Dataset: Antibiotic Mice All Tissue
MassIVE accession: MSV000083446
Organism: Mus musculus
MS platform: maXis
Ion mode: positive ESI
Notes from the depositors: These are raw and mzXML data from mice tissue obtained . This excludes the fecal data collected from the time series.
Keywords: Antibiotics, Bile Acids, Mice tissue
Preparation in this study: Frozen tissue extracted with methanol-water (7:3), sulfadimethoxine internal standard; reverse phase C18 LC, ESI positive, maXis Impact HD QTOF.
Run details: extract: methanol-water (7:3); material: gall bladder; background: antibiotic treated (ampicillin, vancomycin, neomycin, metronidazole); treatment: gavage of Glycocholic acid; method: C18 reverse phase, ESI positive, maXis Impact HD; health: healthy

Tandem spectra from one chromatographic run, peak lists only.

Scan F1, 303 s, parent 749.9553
**over 50%** 464.2827
**10 to 50%** 465.2831 482.2919
**up to 10%** 466.2885 483.2981 484.2967 500.3021

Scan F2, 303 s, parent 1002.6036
**over 50%** 464.2810
**10 to 50%** 465.2851 482.2926 483.2965
**up to 10%** 466.2840 484.2924 500.3018

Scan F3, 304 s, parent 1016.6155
**over 50%** 464.2825
**10 to 50%** 462.2670 465.2838 466.2820 480.2719 481.2876 482.2924 483.2954 498.2849 500.3020 516.3007 522.2865
**up to 10%** 463.2670 499.2950 501.3055 517.3292 999.5851

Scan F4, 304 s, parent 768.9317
**over 50%** 464.2819
**10 to 50%** 465.2881 466.2834 482.2974 522.2869
**up to 10%** 328.1449 340.2686 480.2798 483.2986 488.2760 500.2929

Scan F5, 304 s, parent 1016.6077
**over 50%** 464.2819
**10 to 50%** 462.2611 465.2874 480.2812 482.2942 483.2965 498.2899 500.3042 522.2824
**up to 10%** 337.2461 463.2662 466.2891 481.2815 484.2936 499.2798 501.3050 516.2986 517.3311

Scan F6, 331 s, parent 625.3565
**over 50%** 622.0305
**10 to 50%** 540.0063 623.0338
**up to 10%** 393.9691 413.9796 475.9933 477.9875 541.0107 558.0142

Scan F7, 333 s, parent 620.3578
**over 50%** 540.0069
**10 to 50%** 393.9734 413.9841 415.9709 455.9874 475.9935 477.9933 541.0121 558.0187
**up to 10%** 289.9418 290.9254 291.9402 329.9598 331.9490 349.9634 351.9565 352.9390 353.9616 373.9630 395.9709 457.9833 478.9904 495.9933

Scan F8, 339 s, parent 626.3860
**over 50%** 623.0350
**10 to 50%** 394.9683 397.3096 415.3305 477.9935 541.0074 624.0329
**up to 10%** 126.0263 205.1184 228.9668 245.1879 255.2080 256.1970 287.9211 290.9275 291.9360 292.9277 333.9069 333.9447 393.9637 398.3245 416.3257 455.9811 456.9817 458.9907 476.9877 478.9834 541.9843 560.0388 571.2343 585.1423

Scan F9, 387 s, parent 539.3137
**over 50%** 104.1067 483.2458
**10 to 50%** 184.0735 502.3309
**up to 10%** 86.0952 105.1102 146.9820 184.0467 337.2805 473.1954 484.2592 502.2550

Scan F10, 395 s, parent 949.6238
**over 50%** 184.0730 496.3365
**10 to 50%** 497.3412
**up to 10%** 185.0751 313.2692 496.2713 497.3048 498.2516

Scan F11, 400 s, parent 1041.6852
**over 50%** 496.3370 546.3524
**10 to 50%** 104.1069 184.0734 497.3414 518.3239 547.3574 1041.6906
**up to 10%** 498.3508 519.3232 548.3585

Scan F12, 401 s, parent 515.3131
**over 50%** 104.1069 459.2459
**10 to 50%** 146.9815 313.2719 478.3317
**up to 10%** 105.1086 184.0719 460.2542 478.2569

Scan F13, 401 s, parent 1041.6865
**over 50%** 496.3408 546.3547
**10 to 50%** 104.1064 184.0721 497.3359 518.3209 519.3307 547.3645 1041.6840
**up to 10%** 459.2583 460.2475 478.3353 498.3378 510.3588 520.3336 548.3587 631.4549

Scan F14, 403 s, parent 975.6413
**over 50%** 496.3414
**10 to 50%** 104.1047 184.0735 497.3410 518.3171
**up to 10%** 86.1003 136.0751 252.1626 478.3231

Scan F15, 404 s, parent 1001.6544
**over 50%** 184.0723 522.3553
**10 to 50%** 523.3546
**up to 10%** 185.0768 524.3606

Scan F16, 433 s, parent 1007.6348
**over 50%** 341.3054 482.3212
**10 to 50%** 464.3203 482.2388 483.3243 484.3303 526.3041
**up to 10%** 106.0526 216.0676 219.0681 310.3290 317.2088 342.2780 342.3112 343.3063 422.2642 467.2292 548.2916

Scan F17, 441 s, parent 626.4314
**over 50%** 151.0762 623.0416
**10 to 50%** 175.0753 177.0950 184.0720 191.1079 192.1083 205.1214 480.3570
**up to 10%** 120.9731 125.0593 141.0176 152.0778 204.0953 241.9083 249.1047 289.9490 291.0857 309.0842 312.9550 319.2767 331.9684 394.9656 415.3536 415.9555 429.3666 444.2623 478.9911 487.2752 519.3323 541.0049 541.4211 559.0328 622.0361 622.9634 624.0430

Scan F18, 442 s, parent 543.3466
**over 50%** 104.1072 487.2790
**10 to 50%** 146.9824 341.3104 506.3536
**up to 10%** 105.1085 240.1036 477.2270 488.2838

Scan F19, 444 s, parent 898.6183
**over 50%** 546.3553
**10 to 50%** 104.1071 487.2802 547.3597
**up to 10%** 184.0779 375.2549 548.3178

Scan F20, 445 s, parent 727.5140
**over 50%** 375.2524
**10 to 50%** 184.0728 317.1885 376.2567 391.2134
**up to 10%** 104.1055 146.9840 178.9993 297.0277 318.1774 335.1817 337.2785 375.1772 377.2653 426.2794 461.2347 479.3385 639.2827

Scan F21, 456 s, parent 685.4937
**over 50%** 237.2211 311.2589 353.2574 385.1880
**10 to 50%** 219.2104 238.2244 329.2701 351.2520 352.2530 354.2604 357.2290 382.1953 383.1910 387.1864 389.1866 411.2936
**up to 10%** 121.0997 135.1182 137.1378 143.1025 220.2152 245.0340 255.2226 287.0800 312.2625 327.1621 329.1245 345.1334 355.7330 358.2236 384.2041 386.1885 387.0903 388.1969 391.1996 647.5032

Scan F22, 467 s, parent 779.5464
**over 50%** 184.0738 401.2667
**10 to 50%** 146.9789 402.2770
**up to 10%** 93.0648 104.1043 264.2740 337.2093 343.1608 343.1941 388.3022 393.1994 393.2276 402.2420 403.2185 403.2729 425.2740 429.1963 575.4047 575.5261 597.4835 717.5543

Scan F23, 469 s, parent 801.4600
**over 50%** 184.0727 411.2032
**10 to 50%** 313.0909 337.2693 404.2023 409.2029 412.2077 413.2025
**up to 10%** 135.1172 184.9496 257.0345 263.2390 271.0432 299.0850 315.0987 335.1659 355.1432 383.2068 408.2007

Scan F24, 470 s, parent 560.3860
**over 50%** 263.2366
**10 to 50%** 163.1511 189.1629 245.2277 246.2331 257.0300 259.0306 264.2421 335.1639 336.1685 337.2737 409.2002 411.2037 412.2096 413.1973 414.1955
**up to 10%** 107.0850 109.1030 123.1167 134.1054 135.1185 137.1343 151.1477 153.1264 165.1652 231.0034 233.0099 243.0128 245.0133 287.0788 299.0815 313.0996 315.0895 334.1709 338.2798 415.2037

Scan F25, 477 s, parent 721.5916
**over 50%** 184.0727 377.2686
**10 to 50%** 365.2686 378.2705
**up to 10%** 366.2695 377.1579

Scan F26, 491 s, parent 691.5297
**over 50%** 184.0754 691.5374
**10 to 50%** 95.0840 123.1137 185.0773 239.2360 241.0222 243.0254 313.2736 387.2060 405.2192 407.2087 461.2322 479.2576
**up to 10%** 109.1026 135.0782 191.0237 206.9993 208.0141 215.0589 223.0110 233.0198 314.2766 349.1737 355.2708 369.2014 379.2564 387.1399 389.2043 403.2130 406.2283 453.2996 463.2392 465.3189 480.2502 481.2462

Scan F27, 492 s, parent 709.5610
**over 50%** 353.2668 379.2829
**10 to 50%** 354.2697 380.2871

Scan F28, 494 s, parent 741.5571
**over 50%** 380.2871 381.2903 385.2625
**10 to 50%** 253.1360 265.2516 339.2885 379.2830 382.2897 383.7615 385.7629 386.2596 386.7625 411.2222 413.2202
**up to 10%** 254.1352 266.2584 340.2981 357.2970 384.2644 384.7642 387.2598 414.2210 415.2173

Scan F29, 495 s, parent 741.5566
**over 50%** 379.2820 380.2834 381.2899 385.2610 385.7634 386.2596
**10 to 50%** 265.2533 339.2904 382.2856 384.2611 386.7599 387.2536 411.2209 413.2211 415.2127
**up to 10%** 95.0869 184.0713 253.1400 254.1371 283.2620 357.3026 383.7613 387.7553 410.2261 414.2205 416.2249 599.5024 603.5384

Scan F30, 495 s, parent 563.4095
**over 50%** 265.2515 413.2187 415.2148
**10 to 50%** 95.0841 107.0894 109.0994 127.1126 135.1155 151.1533 153.1227 231.0123 241.0220 242.0289 243.0197 245.0316 247.0302 247.2367 273.0655 287.0722 339.2888 355.1998 385.2624 386.2549 414.2255 416.2112 417.2057
**up to 10%** 123.1197 246.0316 249.1181 254.1416 259.0523 307.2569 359.1517 410.2255 411.2155 412.2362
